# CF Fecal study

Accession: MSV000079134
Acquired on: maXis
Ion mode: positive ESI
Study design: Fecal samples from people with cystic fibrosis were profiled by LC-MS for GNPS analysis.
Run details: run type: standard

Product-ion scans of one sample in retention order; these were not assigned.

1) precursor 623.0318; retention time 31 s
245.9368	45
247.9355	56
269.9303	48
289.9452	39
291.9362	58
309.9611	41
331.9492	36
349.9549	49
351.9529	66
413.9776	36
415.9642	55
455.9846	60
475.9923	94
477.9906	67
540.0087	91
558.0117	35
623.0282	100

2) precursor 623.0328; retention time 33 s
204.9772	29
248.9119	16
254.9257	21
266.9278	16
290.9308	23
291.9325	15
309.9584	24
331.9525	30
333.9481	24
393.9699	31
413.9794	23
415.9668	36
455.9901	16
477.9883	25
540.0065	99
558.0168	19
623.0282	100

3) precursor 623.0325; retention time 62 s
267.9496	13
289.9394	18
331.9508	17
333.9436	27
351.9573	20
373.9690	18
391.9781	28
393.9706	24
394.9773	15
411.9838	22
413.9741	16
455.9861	29
477.9906	27
540.0049	41
541.0063	13
558.0219	22
559.0144	22
623.0289	100

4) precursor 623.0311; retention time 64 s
125.9893	20
208.9618	17
245.9290	23
289.9374	28
311.9472	18
331.9562	18
351.9575	25
373.9603	14
393.9688	48
413.9785	26
455.9849	22
457.9771	15
475.9929	29
477.9885	24
496.0021	14
540.0098	100
558.0082	34
623.0293	82

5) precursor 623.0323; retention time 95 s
125.9888	23
288.9301	21
289.9467	19
329.9580	23
352.0222	24
373.9612	37
393.9630	93
411.9735	27
413.9771	38
415.9752	40
455.9902	21
475.9964	32
477.9893	37
478.9857	24
540.0069	100
541.0250	22
558.0161	58
623.0328	97

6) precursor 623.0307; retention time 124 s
274.9359	25
287.9488	30
291.9333	26
308.9379	22
329.9598	36
391.9650	26
393.9724	24
413.9739	20
415.9630	23
455.9901	44
457.9754	20
475.9925	60
477.9859	55
478.9746	30
540.0043	91
541.0063	24
558.0140	25
623.0316	100

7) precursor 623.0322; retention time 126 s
227.9316	13
290.9259	14
331.9558	54
351.9647	17
352.9438	25
373.9624	22
393.9696	26
413.9868	26
415.9713	46
455.9831	39
457.9817	19
475.9886	33
477.9873	47
540.0042	89
558.0215	13
623.0318	100

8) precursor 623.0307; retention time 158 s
247.9274	18
285.9615	22
289.9368	27
290.9276	40
291.9543	20
292.9218	17
331.9521	49
352.9593	21
393.9672	54
395.9762	31
413.9817	30
415.9721	28
455.9835	19
475.9957	20
477.9889	70
540.0076	53
558.0184	21
623.0306	100

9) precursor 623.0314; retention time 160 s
185.9457	42
247.9326	23
287.9518	37
311.9503	37
331.9517	22
373.9705	37
393.9781	60
413.9707	48
415.9629	28
455.9745	35
477.9895	76
540.0035	100
540.9952	37
558.0108	47
623.0307	67

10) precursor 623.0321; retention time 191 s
289.9418	32
290.9285	22
291.9410	21
292.9242	33
309.9429	18
311.9514	24
331.9521	39
351.9637	17
393.9714	26
413.9815	32
415.9676	29
455.9852	33
475.9987	39
477.9893	30
540.0111	53
558.0183	45
559.0222	20
623.0344	100

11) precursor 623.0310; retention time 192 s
247.9389	15
269.9312	22
287.9444	13
289.9420	14
291.9353	17
331.9538	13
349.9573	19
354.9468	18
393.9691	24
455.9872	38
475.9884	12
477.9915	23
495.9895	20
540.0055	45
558.0091	27
623.0358	100

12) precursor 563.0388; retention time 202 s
108.0450	2
156.0123	5
271.0303	8
272.0373	2
293.0134	100
294.0165	17
295.0098	14
311.0215	8
363.0096	3

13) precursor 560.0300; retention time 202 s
156.0112	12
158.0047	2
177.9702	3
271.0301	19
272.0305	3
293.0139	100
294.0161	10
311.0225	7
334.0360	2
344.9971	5
348.0040	3
363.0110	6

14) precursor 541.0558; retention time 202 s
108.0442	12
116.0270	3
156.0114	62
157.0147	5
271.0317	100
272.0326	10
273.0280	9

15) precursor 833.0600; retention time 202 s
156.0110	2
271.0321	2
293.0138	100
294.0148	12
295.0103	7
311.0238	4
563.0374	13
564.0389	2
565.0342	3

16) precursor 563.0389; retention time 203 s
271.0274	11
293.0127	100
294.0203	21
295.0120	8
311.0259	8
363.0116	3

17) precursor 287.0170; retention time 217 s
92.0482	3
108.0444	33
109.0490	4
130.0136	6
132.0154	3
156.0105	100
157.0144	11
158.0083	3
285.0184	17
287.0166	8

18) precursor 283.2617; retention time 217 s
92.0486	7
108.0443	21
130.0147	6
149.1291	5
156.0111	100
157.0131	6
157.1207	3
164.1540	3
181.1589	3
191.9646	4
219.0404	4
265.2523	4

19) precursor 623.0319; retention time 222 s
224.9820	20
274.9288	30
289.9325	22
309.0006	28
310.9953	20
311.9523	23
331.9556	18
336.9478	23
349.9602	18
373.9624	19
393.9644	52
455.9904	41
475.9987	37
477.9928	26
540.0027	44
541.0058	34
558.0151	43
623.0298	100

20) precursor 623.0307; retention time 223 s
274.9270	27
309.9516	24
337.2650	16
351.9581	33
393.9753	47
413.9785	32
415.9690	27
475.9888	45
477.9896	43
540.0070	99
541.0117	16
558.0101	57
623.0300	100

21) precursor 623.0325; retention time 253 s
123.9950	26
207.9900	20
274.9252	27
285.9522	27
292.9226	34
331.9509	48
351.9562	34
371.9626	22
393.9735	53
395.9599	23
415.9727	42
433.9778	23
455.9799	74
475.9892	33
477.9900	52
540.0036	65
558.0179	27
623.0287	100

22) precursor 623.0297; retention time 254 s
289.9425	28
309.9484	19
331.9539	55
351.9608	29
393.9787	24
413.9776	44
415.9717	36
455.9773	17
477.9875	51
540.0040	51
558.0090	47
623.0305	100

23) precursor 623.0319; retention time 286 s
309.9582	30
351.9651	33
393.9680	57
413.9834	27
475.9947	34
477.9915	49
478.9858	25
540.0037	62
558.0172	33
623.0338	100

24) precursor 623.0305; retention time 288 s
289.9357	35
290.9269	32
329.9648	25
331.9489	29
393.9784	34
414.9646	23
415.9746	43
455.9883	48
477.9816	28
540.0091	100
558.0165	41
623.0274	52

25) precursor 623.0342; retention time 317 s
191.9571	34
274.9334	34
289.9367	38
291.9415	38
331.9578	49
333.9430	49
351.9518	48
353.9554	55
413.9671	40
414.9578	33
415.9674	40
455.9889	34
476.0008	70
477.9923	100
478.9847	38
495.9989	61
540.0056	70
623.0302	95

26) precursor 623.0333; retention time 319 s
245.9387	39
287.9519	34
289.9393	21
290.0133	25
331.9478	55
337.2698	22
349.9710	68
351.9537	34
353.9520	33
393.9727	59
413.9767	29
415.9669	35
455.9822	28
457.9900	28
475.9893	65
477.9831	44
540.0051	65
623.0353	100

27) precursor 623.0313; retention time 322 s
247.9334	13
267.9378	13
331.9499	16
337.2730	12
351.9519	14
413.9866	13
475.9894	35
477.9882	24
478.9861	12
540.0079	52
558.0281	22
621.4126	100
623.0307	58

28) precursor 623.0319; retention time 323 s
289.9486	25
309.9513	41
331.9572	27
352.9363	23
393.9675	28
395.9724	31
413.9761	31
455.9862	32
457.9894	29
475.9910	27
477.9896	26
540.0046	69
558.0172	31
621.4169	80
623.0352	100

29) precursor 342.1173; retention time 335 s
184.1139	6
212.1066	11
258.0802	8
268.0969	100
269.0995	22
270.8929	4
276.0909	11
286.1059	9
294.1008	8
298.0754	7
314.0849	18
316.0881	9
328.0985	11
329.1012	5
333.1114	19
334.0956	20
335.0986	5
342.1169	53

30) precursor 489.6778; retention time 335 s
268.0971	21
269.0994	5
305.0808	8
314.0862	16
315.0870	2
316.0862	3
319.0969	15
328.1025	40
329.1057	3
333.1122	21
334.1065	2
342.1177	43
343.1190	5
344.1145	2
360.0721	2
388.1073	4
389.1057	2
489.6795	100

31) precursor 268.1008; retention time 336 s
156.0809	2
168.0809	2
184.1126	48
185.1154	6
196.1112	1
212.1075	29
213.1105	5
268.0976	100

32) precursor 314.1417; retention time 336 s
184.1125	30
185.1152	4
212.1084	49
213.1105	8
240.1020	5
268.1023	100
269.1019	91
270.1030	8
286.1076	24
287.1104	4
314.1387	15

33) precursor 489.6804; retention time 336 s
258.0811	1
268.0972	28
269.1000	4
276.0887	2
305.0819	7
314.0857	19
316.0853	2
319.0966	13
328.1024	38
329.1038	6
333.1115	22
334.1055	2
342.1174	44
343.1189	4
360.0750	2
370.0967	3
388.1067	6
489.6795	100

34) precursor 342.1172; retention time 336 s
212.1079	6
258.0790	5
268.0960	100
269.1001	15
276.0907	10
286.1049	15
294.0997	5
298.0749	5
314.0861	11
315.0897	5
317.0845	4
319.0929	5
328.1003	15
329.0982	5
333.1118	24
334.0961	11
335.0986	4
342.1158	59

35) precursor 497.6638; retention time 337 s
184.1118	7
268.0958	100
269.0977	18
270.1020	10
286.1022	11
313.1307	6
340.0988	7
341.0984	90
342.0422	8
342.1015	23
345.0937	12
360.0411	7
370.0718	27
374.0353	6
374.0670	11
384.0694	5
386.0682	15
387.0707	11

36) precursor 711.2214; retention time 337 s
240.0658	8
286.0969	6
298.0745	8
334.0931	22
335.1012	6
336.1212	20
337.1225	20
338.1206	7
342.1108	6
370.0593	8
388.0660	7
398.0901	53
399.0932	11
416.1024	100
417.1040	23
418.1038	7
420.0966	8
711.2186	54

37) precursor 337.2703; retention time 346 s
331.2094	10
335.2553	13
337.2711	100

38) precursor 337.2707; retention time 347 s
149.0668	10
335.2546	19
337.2714	100

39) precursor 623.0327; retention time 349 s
155.0107	22
267.9367	36
288.9293	43
290.9274	25
329.9611	33
331.9538	25
393.9683	79
411.9755	24
413.9790	44
455.9909	49
475.9941	60
477.9883	49
540.0059	91
558.0124	39
623.0292	100

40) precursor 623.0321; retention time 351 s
155.0030	18
248.9846	17
269.9384	25
292.9256	27
329.9614	21
351.9552	24
352.9445	19
393.9721	48
415.9759	22
475.9920	24
477.9901	23
478.9687	25
540.0081	44
558.0184	48
623.0276	100

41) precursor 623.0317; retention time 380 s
155.0148	23
337.2712	36
351.9623	25
477.9896	28
540.0038	87
558.0117	23
623.0308	100

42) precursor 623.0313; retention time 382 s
415.9766	20
455.9967	18
457.9868	24
477.9904	26
540.0063	76
558.0142	22
623.0293	100

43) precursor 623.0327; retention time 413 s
269.9329	35
290.9237	27
311.9460	24
333.9457	20
351.9564	25
393.9758	44
413.9766	26
416.9381	35
455.9926	45
457.9841	32
475.9867	35
477.9933	100
520.0030	21
540.0007	47
558.0213	45
621.4197	45
623.0314	70

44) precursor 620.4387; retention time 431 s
125.9910	40
233.1889	40
331.9567	37
349.9613	88
351.9532	47
393.9643	59
413.9754	40
455.9867	48
475.9892	71
477.9855	76
540.0012	100
558.0137	95
603.4158	59

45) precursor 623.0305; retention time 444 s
167.9959	60
248.9775	36
291.9392	51
351.9608	60
373.9668	36
391.9781	77
393.9693	42
455.9890	51
475.9978	52
477.9819	55
540.0037	82
558.0144	81
623.0317	100

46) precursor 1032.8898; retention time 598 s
491.4081	21
492.4164	8
495.3822	7
560.5011	100
561.5027	29
561.6027	5
562.5093	13

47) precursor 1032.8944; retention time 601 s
491.4033	4
492.4083	5
495.3846	11
496.3823	8
560.5008	100
561.5040	41
562.4992	16
563.5099	4

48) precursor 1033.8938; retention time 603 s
491.4084	6
492.4029	5
494.5705	6
495.3828	18
521.5117	4
560.4994	100
561.5060	46
562.5037	5

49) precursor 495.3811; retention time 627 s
137.0918	2
167.0930	5
207.1024	3
208.1067	6
242.2548	3
475.4038	7
476.4004	4
495.3817	100

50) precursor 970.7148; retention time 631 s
184.0755	5
262.2494	11
263.2603	4
264.2689	27
265.2724	12
282.2790	10
494.5646	23
495.3795	100
495.5626	9
496.3825	69
496.4652	4
497.3907	11
498.3859	4
610.5912	5
628.6003	14
646.6078	6
952.7025	6
953.7053	5

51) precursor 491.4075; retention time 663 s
242.2452	38
270.3091	35
473.3875	48
491.4081	100

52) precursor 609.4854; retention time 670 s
111.1184	6
263.2379	9
264.2413	6
266.2831	9
297.2771	12
306.2503	6
311.2613	6
327.2340	6
340.3533	7
606.6178	14
607.6142	5
609.4847	100

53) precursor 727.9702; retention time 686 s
145.0857	7
184.0740	100
185.0772	6
203.1251	10
261.1661	9
272.1778	5
724.9899	7
725.4896	7
727.9669	6

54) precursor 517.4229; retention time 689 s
265.2449	3
317.2460	3
515.3250	3
515.3635	3
517.4229	100

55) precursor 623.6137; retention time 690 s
236.2375	8
252.2707	18
264.2680	100
265.2704	51
274.9267	8
282.2788	21
340.2870	14
341.2912	6
413.9740	8
456.0002	8
540.0048	6
558.0183	7
586.5903	11
587.5201	8
604.6005	67
605.6059	41
606.6113	20
622.0312	31

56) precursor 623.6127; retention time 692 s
236.2406	7
252.2702	17
264.2687	100
265.2701	25
282.2799	17
323.2912	7
340.2854	34
340.3552	7
341.2896	8
342.2985	7
393.9638	7
455.9865	9
540.0066	9
604.5988	63
605.6073	25
606.6042	7
622.0317	65
622.1025	6

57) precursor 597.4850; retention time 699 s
101.0722	7
317.2495	1
595.4686	3
597.4849	100

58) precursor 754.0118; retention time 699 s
145.0879	6
146.9823	5
175.1295	3
184.0726	100
203.1295	8
233.1781	5
264.2673	3
287.1880	6
754.0195	11

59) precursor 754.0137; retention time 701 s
98.9819	4
115.0724	5
146.9808	6
184.0731	100
185.0746	4
203.1266	14
204.1302	4
233.1742	4
258.1650	4
339.2894	5
454.8013	3
487.3122	4
518.4188	4
571.4641	3
751.5435	7
751.6491	4
752.0421	3
754.0131	8

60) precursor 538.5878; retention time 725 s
116.1067	2
121.1005	2
139.1119	2
264.2627	5
265.2521	6
282.2787	4
282.3127	5
283.2588	2
283.2872	2
284.2928	16
285.3021	4
522.5189	3
535.4574	5
536.4562	5
536.5761	100
538.5896	18
